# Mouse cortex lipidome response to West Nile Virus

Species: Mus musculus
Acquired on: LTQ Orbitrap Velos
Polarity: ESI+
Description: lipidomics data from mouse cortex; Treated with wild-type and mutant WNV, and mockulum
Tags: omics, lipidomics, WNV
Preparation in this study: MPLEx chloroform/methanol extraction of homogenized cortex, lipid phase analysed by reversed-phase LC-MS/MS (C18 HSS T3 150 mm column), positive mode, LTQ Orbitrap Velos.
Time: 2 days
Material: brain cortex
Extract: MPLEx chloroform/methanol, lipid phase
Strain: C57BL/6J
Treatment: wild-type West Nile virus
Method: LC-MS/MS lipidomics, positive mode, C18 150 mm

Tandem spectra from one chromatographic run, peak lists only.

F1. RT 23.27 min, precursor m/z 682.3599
390.8929:29 461.9965:44 541.6295:98 554.8080:36 584.4509:28 623.3181:66 639.4935:92 651.5616:43 664.4847:100 665.4661:33

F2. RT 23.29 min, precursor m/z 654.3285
313.2253:67 314.3104:100 341.2354:64 389.4023:76 465.2925:92 478.4287:72 552.3434:70 553.3990:72 556.4469:74 606.2518:74

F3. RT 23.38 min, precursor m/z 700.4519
183.9722:100 432.1585:4 466.2267:4 478.2012:4 517.6702:5 528.3381:4 559.4927:10 577.2966:6 668.5021:4 682.4739:13

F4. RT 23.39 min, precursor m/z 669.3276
181.0254:18 245.0927:8 283.1083:12 313.1191:30 339.1693:3 369.1813:100 501.1441:4 557.2050:53 613.2673:90 669.3284:36

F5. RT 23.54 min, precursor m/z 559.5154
304.1770:12 341.3146:13 418.4042:67 461.3109:32 499.3839:12 503.2917:15 541.4186:93 542.5902:37 550.5620:47 559.5221:100

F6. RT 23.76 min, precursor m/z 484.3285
310.3116:4 312.3167:4 341.3036:24 342.3069:22 343.3105:100

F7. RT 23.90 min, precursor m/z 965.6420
108.9861:5 133.0868:7 155.0087:6 184.0729:5 227.2005:29 341.3043:70 342.3076:100 343.3101:46 421.2701:7 448.1765:6

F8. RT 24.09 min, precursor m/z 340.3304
81.0889:20 121.0118:18 123.1200:62 137.0638:25 151.1785:22 165.1856:33 249.2877:26 265.2402:22 267.2374:44 285.3228:100

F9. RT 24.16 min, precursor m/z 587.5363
304.2729:25 305.2276:51 341.3322:41 342.3562:73 395.4247:39 396.3127:100 446.8294:56 545.3404:42 569.5323:75 570.4536:52

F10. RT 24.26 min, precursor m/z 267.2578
81.1169:5 98.0499:6 109.0949:5 110.1455:10 111.1177:8 151.1887:6 166.1975:7 194.2312:7 247.1921:18 249.2249:100

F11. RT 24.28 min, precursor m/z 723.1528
184.0727:58 185.0759:7 194.1374:7 236.9228:7 301.2519:100 318.9535:7 321.3212:7 425.6855:7 441.8856:12 603.5325:13

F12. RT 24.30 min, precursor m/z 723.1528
184.0711:21 456.5234:16 581.4783:35 582.6315:42 624.5384:55 625.5820:48 679.5212:21 687.5880:16 704.4341:100 705.3436:57

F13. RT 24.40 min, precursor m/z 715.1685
184.1408:36 574.2886:66 616.5101:27 655.3241:30 659.0040:28 671.4125:41 682.5923:31 696.5409:100 698.3590:47 700.4916:28

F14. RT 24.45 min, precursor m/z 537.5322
149.0446:19 211.0187:26 281.0497:20 299.0605:26 300.0617:30 322.9138:23 396.3188:26 416.0360:23 419.8512:42 478.8640:100

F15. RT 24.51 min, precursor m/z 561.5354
324.9320:51 341.2736:100 369.1577:75 459.0595:38 463.4860:22 482.3688:19 487.3669:35 500.4657:23 542.1719:20 543.5613:51

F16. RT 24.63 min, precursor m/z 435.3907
109.1506:3 130.0840:3 154.0743:44 171.1057:100 171.8696:3 229.0689:7 306.3268:2 379.2307:2 401.7946:4 418.3560:94

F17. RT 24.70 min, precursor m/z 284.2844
151.0695:3 171.1138:3 200.1525:2 213.1561:2 214.1668:2 247.2074:6 248.2200:13 249.2162:50 266.2146:20 267.2397:100

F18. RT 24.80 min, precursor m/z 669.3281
181.0255:18 227.0453:3 245.0930:7 283.1084:12 313.1191:32 369.1815:100 501.1427:3 557.2051:51 613.2676:87 669.3297:36

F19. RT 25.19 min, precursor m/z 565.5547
248.1922:2 266.2587:4 282.2627:50 283.2539:100 284.2436:51 284.8710:2 392.3732:4 393.4136:5 547.5070:6 548.4637:5

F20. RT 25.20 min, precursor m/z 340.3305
178.1115:20 186.0432:24 266.3231:41 269.2069:100 280.3274:22 298.3000:32 304.3500:33 312.3264:42 322.2514:48 323.3762:21

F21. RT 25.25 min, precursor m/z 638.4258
194.0208:22 353.1868:19 354.1893:26 372.1187:18 393.0848:12 525.1743:12 526.1782:40 581.2346:10 582.2373:100 582.3175:16

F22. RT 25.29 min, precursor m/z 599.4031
141.0194:3 219.1736:85 220.1769:100 221.1802:39 237.1152:3 296.1822:3 313.2717:4 344.1996:9 353.1857:4 556.3005:4

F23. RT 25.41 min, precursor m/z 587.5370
307.1920:20 399.1442:23 457.1282:23 524.4090:34 527.3035:29 542.3856:22 544.3613:48 545.4280:25 569.4321:83 570.4808:100

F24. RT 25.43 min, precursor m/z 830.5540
183.9365:29 496.4170:4 671.9403:5 672.5737:9 673.6254:3 689.5840:5 794.6012:40 812.5151:100 813.2297:5 830.5416:85

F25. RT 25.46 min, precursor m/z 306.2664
125.1167:25 187.1476:9 222.0858:8 224.1508:11 236.2724:31 271.1118:11 278.2301:30 288.3044:100 289.2679:33 290.8528:9

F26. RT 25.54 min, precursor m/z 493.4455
249.0958:3 391.7003:6 421.4667:18 433.3585:7 435.4060:100 436.4668:7 439.5023:4 450.4568:3 451.2086:3 475.3366:20

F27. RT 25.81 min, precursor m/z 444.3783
311.2853:12 344.3558:8 358.9477:8 381.2981:30 399.3521:100 401.1258:7 408.3102:13 426.3840:43 427.2839:30 436.3605:7

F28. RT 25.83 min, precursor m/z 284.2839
150.0565:3 151.1145:3 164.1058:3 185.0897:4 227.2341:4 247.2631:5 248.2026:57 249.1972:41 266.1968:100 267.2352:81

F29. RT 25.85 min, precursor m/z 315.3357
173.1009:12 187.1560:41 221.2802:6 241.1835:16 255.1858:8 259.2107:12 269.2417:40 279.1323:15 297.2066:100 298.3380:14

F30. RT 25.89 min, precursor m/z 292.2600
163.1322:10 180.1732:14 194.2069:11 207.0542:13 208.1306:10 221.2348:12 247.2745:15 250.2072:12 274.2859:72 275.1933:100

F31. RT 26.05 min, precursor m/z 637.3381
165.0311:15 229.0985:3 239.0830:2 241.0623:7 297.1248:13 353.1874:100 525.2194:26 581.1971:3 581.2806:96 637.3419:87

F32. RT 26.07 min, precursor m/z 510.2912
167.9793:46 449.2391:100 467.2494:4 510.2915:64

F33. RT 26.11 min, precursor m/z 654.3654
268.1582:39 339.3666:39 378.2069:34 512.5385:40 513.4947:35 534.7654:42 591.4813:42 593.4767:100 632.5972:39 637.7658:42

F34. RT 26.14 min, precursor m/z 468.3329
294.3148:58 295.3182:37 296.3215:100 312.3254:23 313.3287:16 314.3318:54 393.2946:4 394.2975:17 450.3232:51 468.3336:50

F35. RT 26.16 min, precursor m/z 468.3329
312.3455:9 313.3528:9 314.3403:17 425.3770:4 448.3701:4 449.3954:21 450.3391:100

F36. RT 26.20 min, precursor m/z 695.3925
117.0906:4 175.1307:3 184.0729:12 284.1658:5 353.1857:22 525.2104:3 581.2773:42 596.4266:4 614.4385:3 637.3404:100

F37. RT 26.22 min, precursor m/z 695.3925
325.1919:7 438.1357:7 456.0500:7 506.3668:8 571.0093:7 596.4074:14 597.5812:11 637.2899:100 663.3597:7 676.6258:11

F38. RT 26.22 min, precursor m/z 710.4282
171.1158:2 184.0728:2 189.1266:4 353.1873:20 525.2171:5 569.4191:8 581.2779:41 637.3405:100 710.4271:7

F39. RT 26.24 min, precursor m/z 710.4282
569.6006:3 637.3536:100 638.3712:2 710.4297:15

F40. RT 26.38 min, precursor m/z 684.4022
341.0166:9 353.1865:16 354.1896:29 355.1923:18 359.0270:14 543.4027:22 582.2808:21 583.2840:58 638.3422:12 639.3457:100

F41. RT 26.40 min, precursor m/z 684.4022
341.1782:15 355.1065:15 429.0749:77 543.4534:100 586.4025:14 627.2856:14 628.3317:30 638.3268:22 639.4521:74 666.4424:25

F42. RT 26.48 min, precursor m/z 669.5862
365.1423:10 451.3840:11 539.4722:11 571.4359:13 609.5049:10 611.4713:29 613.3578:100 627.8973:18 651.4527:22 652.3739:21

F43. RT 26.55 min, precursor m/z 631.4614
193.9021:3 263.2583:2 293.2730:4 327.1746:100 426.0948:3 490.2823:2 531.2194:2 557.4387:2 597.5618:2 613.1450:6

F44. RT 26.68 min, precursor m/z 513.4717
230.1084:100 327.1440:5 328.2473:5 428.1552:8 437.4020:9 450.4061:12 455.2117:5 468.3648:18 495.3439:34 496.3414:11

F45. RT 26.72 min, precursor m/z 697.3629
120.9657:17 184.0732:13 247.2357:4 577.5180:54 581.2372:4 599.5004:59 637.3032:100 638.3003:9 652.3600:5 653.3762:5

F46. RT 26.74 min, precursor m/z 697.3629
556.5072:6 577.6083:12 598.7729:5 599.4892:100 616.5188:4 637.3645:31 638.4113:7 654.5081:5 679.5719:9 680.4661:8

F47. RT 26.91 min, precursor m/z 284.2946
157.1403:3 185.2137:3 199.1082:3 227.2358:3 247.2197:5 248.2073:56 249.1860:27 265.3315:4 266.1874:100 267.1994:58

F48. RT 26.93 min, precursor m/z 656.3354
109.1012:3 128.9538:2 133.0854:7 177.1134:2 184.0727:4 227.1998:38 341.3168:2 515.3714:13 613.3422:3 639.3101:100

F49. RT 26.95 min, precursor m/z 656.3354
214.0357:42 297.3032:55 483.4208:64 515.3749:80 559.1888:47 568.9210:45 571.1247:56 613.3224:100 628.4492:50 638.7395:85

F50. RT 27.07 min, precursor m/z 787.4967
184.1205:14 367.1519:26 503.2168:14 548.3896:20 549.4258:42 628.5446:16 646.5738:34 744.5348:30 769.5240:100 770.6537:50

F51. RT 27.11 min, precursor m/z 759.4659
217.0840:9 219.0230:18 468.1421:21 524.2255:100 605.5898:12 629.1720:8 630.2519:56 686.2952:17 741.4626:13 742.4799:12

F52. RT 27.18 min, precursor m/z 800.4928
532.1826:5 562.5587:5 615.6381:6 659.5115:12 713.4984:13 715.5060:9 741.5365:7 757.3986:20 764.6636:12 782.5468:100

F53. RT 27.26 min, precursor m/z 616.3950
317.2769:3 341.3765:3 378.3264:3 392.3128:35 481.3519:3 559.1901:3 573.2388:3 598.4965:8 599.1260:3 607.4678:100

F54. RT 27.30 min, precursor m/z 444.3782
311.2950:32 359.0726:55 359.9012:30 370.3651:34 381.3269:23 386.2326:22 398.1097:28 399.1435:37 426.3790:95 427.2297:100

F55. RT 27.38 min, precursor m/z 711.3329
472.4397:36 495.4619:61 556.4244:50 590.5931:79 613.8021:100 629.3896:38 651.1964:50 667.3147:42 693.4683:51 702.3646:45

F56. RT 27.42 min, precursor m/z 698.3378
329.0971:5 330.0994:5 386.1599:3 409.0649:3 541.1555:12 542.1593:30 597.2186:20 598.2220:100 653.2829:7 654.2841:87

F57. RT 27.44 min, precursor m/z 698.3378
378.3120:5 558.5106:6 600.6603:21 601.6032:9 653.4974:21 654.3011:100 656.4026:11 680.6501:11 681.6577:6 682.5629:7

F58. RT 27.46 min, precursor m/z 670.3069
341.4137:100 355.1199:42 373.3778:30 529.4318:38 572.5550:37 573.3427:66 612.9823:45 641.1755:51 653.5206:53 662.3403:37

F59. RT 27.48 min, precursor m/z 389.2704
170.0568:9 186.2339:3 206.0558:27 250.2178:4 306.2069:48 372.2583:100

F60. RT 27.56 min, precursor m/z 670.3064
377.3102:28 385.3039:27 570.3077:18 571.5037:31 572.7019:35 587.9869:20 592.4680:29 611.7416:48 614.3516:100 652.6425:24
